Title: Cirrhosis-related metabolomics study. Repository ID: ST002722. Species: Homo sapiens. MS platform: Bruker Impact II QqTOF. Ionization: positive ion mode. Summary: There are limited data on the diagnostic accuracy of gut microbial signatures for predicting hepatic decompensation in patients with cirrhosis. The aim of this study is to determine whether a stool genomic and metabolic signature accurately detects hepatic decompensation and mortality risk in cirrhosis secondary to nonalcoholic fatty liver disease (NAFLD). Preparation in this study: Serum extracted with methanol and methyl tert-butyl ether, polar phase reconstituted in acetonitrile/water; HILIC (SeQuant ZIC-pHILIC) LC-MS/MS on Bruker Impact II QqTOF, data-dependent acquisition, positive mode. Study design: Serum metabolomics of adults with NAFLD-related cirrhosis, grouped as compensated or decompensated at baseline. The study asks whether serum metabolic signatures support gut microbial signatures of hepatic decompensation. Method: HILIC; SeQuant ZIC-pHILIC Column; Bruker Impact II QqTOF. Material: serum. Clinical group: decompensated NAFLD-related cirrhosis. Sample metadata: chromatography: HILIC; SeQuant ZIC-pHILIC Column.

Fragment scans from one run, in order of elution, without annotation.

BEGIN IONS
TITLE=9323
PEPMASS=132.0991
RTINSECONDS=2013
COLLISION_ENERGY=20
86.0963 100
END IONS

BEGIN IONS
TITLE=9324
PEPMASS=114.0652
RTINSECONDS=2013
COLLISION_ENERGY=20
114.0661 100
70.0647 79
END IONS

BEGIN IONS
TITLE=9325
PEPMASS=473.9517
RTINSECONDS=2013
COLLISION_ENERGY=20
473.9565 100
END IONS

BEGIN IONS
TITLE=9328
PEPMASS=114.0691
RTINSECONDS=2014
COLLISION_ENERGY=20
70.0651 100
114.0669 70
END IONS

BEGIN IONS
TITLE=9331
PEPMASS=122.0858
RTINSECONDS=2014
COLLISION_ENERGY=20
122.0964 100
END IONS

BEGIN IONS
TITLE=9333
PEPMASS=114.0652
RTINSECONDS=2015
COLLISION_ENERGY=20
114.0665 100
70.0650 74
END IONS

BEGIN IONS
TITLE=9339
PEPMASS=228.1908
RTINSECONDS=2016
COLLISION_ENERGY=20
95.0858 100
185.0820 80
109.1017 59
89.0391 57
END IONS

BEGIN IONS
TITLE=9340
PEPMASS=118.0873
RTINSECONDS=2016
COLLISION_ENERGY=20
72.0807 100
END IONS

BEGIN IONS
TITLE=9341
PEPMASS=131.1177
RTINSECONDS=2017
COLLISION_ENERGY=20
86.0966 100
131.1177 39
END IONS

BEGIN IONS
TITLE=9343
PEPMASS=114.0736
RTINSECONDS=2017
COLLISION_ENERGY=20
70.0652 100
END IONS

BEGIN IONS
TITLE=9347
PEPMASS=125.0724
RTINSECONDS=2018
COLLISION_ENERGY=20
125.0714 100
END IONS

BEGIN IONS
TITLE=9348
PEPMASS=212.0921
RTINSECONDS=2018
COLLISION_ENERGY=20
212.0959 100
89.0589 68
END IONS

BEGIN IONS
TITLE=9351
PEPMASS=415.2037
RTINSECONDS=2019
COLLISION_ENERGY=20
119.0854 100
END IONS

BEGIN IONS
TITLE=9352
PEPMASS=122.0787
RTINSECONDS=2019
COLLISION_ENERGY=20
122.0963 100
END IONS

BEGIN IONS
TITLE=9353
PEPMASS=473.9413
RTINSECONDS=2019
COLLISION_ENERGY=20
464.9573 100
END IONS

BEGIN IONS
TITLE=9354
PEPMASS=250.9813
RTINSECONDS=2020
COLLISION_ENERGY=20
223.9760 100
241.9872 76
196.9654 53
END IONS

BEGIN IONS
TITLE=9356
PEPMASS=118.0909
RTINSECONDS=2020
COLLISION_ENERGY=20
72.0807 100
END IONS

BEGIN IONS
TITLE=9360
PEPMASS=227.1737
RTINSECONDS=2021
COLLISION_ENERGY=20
95.0846 100
81.0697 74
END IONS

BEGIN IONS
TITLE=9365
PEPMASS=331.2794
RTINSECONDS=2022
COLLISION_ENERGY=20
91.0539 100
149.0244 41
END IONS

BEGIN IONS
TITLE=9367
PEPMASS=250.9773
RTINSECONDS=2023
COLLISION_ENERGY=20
223.9763 100
241.9866 87
196.9660 66
END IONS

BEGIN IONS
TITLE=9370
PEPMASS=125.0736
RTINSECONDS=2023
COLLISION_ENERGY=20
125.0716 100
84.0443 65
END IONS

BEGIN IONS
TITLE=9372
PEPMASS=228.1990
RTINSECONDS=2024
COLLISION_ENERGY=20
95.0854 100
89.0380 60
100.1121 52
185.0829 50
81.0690 44
END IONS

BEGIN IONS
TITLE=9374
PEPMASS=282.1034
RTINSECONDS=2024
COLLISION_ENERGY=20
73.0278 100
END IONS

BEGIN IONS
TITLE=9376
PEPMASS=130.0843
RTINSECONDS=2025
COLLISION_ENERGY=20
86.0964 100
89.0709 33
END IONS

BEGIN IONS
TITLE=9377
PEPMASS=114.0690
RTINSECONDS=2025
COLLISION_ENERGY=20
114.0659 100
70.0649 98
END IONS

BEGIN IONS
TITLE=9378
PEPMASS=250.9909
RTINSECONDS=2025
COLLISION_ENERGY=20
223.9764 100
241.9862 95
196.9647 51
END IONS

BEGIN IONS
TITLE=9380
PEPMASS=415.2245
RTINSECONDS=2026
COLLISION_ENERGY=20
119.0859 100
END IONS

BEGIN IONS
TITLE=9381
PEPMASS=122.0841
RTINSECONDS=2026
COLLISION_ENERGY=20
122.0966 100
END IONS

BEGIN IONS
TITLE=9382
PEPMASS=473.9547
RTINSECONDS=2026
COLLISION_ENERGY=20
464.9584 100
473.9586 99
END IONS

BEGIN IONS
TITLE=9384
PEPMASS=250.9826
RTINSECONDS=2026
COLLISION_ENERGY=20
223.9749 100
241.9875 92
196.9672 70
END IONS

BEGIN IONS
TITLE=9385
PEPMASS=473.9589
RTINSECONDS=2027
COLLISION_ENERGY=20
473.9572 100
464.9554 85
END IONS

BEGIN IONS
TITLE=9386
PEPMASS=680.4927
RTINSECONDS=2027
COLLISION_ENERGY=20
663.4534 100
664.4558 57
607.3905 19
665.4561 12
END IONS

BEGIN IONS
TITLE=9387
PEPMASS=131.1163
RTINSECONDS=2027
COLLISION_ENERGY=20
86.0965 100
131.1173 33
END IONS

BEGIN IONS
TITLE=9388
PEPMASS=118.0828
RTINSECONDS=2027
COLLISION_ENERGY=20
72.0805 100
END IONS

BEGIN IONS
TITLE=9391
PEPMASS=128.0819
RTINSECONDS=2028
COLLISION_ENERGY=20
84.0800 100
END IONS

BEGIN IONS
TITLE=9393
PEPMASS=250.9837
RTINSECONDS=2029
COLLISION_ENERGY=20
223.9755 100
241.9862 94
196.9648 74
250.9874 61
END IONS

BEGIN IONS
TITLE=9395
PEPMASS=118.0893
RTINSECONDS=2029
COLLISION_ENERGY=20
72.0806 100
END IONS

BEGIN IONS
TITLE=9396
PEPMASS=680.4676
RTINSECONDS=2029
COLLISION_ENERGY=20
663.4547 100
664.4589 45
607.3930 21
665.4579 17
608.3902 10
END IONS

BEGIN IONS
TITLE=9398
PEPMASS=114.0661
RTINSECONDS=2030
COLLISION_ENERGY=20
114.0665 100
70.0655 56
END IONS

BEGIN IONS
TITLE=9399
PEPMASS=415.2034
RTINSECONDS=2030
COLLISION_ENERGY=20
119.0862 100
END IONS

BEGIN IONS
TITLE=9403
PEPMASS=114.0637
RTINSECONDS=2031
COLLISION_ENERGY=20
114.0668 100
70.0652 63
END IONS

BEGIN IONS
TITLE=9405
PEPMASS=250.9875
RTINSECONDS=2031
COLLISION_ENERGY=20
223.9771 100
241.9864 80
196.9655 74
250.9862 50
END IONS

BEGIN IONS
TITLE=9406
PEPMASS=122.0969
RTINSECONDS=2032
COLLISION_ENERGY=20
122.0968 100
END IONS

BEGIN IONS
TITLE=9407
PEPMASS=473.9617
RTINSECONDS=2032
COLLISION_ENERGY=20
473.9586 100
END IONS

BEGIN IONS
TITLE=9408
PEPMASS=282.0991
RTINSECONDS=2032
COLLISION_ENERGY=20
282.1013 100
73.0285 50
END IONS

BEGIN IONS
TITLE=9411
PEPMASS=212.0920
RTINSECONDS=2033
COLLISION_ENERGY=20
212.0949 100
END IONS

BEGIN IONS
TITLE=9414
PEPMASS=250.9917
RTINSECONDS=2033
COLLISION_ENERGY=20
223.9761 100
241.9879 87
196.9658 54
250.9878 38
END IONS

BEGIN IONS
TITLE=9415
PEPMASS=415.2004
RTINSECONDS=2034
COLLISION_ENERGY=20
119.0860 100
END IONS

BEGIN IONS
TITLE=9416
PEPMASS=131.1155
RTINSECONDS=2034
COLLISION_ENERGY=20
86.0967 100
131.1184 38
END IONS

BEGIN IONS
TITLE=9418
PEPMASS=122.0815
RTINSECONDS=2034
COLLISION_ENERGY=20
84.0437 100
END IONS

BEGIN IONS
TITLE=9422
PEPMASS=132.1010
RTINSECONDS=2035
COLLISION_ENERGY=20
86.0961 100
END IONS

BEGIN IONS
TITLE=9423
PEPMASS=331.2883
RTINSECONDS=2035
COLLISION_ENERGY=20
91.0542 100
END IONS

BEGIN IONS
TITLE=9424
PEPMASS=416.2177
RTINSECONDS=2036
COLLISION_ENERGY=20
119.0857 100
END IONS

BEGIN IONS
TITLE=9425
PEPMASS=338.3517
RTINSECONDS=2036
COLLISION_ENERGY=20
90.0538 100
END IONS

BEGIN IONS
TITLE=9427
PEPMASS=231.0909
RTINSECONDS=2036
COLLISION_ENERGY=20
89.0386 100
185.0836 86
END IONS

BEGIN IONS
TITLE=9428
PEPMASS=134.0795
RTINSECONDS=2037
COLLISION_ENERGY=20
86.0965 100
END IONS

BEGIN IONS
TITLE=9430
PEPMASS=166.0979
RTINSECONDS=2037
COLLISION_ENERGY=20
124.0865 100
END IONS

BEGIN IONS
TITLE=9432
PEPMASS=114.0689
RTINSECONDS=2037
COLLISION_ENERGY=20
114.0665 100
70.0650 73
END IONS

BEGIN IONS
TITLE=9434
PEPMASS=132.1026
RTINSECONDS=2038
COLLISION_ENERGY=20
86.0963 100
END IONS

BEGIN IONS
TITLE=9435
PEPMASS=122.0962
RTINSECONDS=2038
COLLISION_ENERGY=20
122.0973 100
END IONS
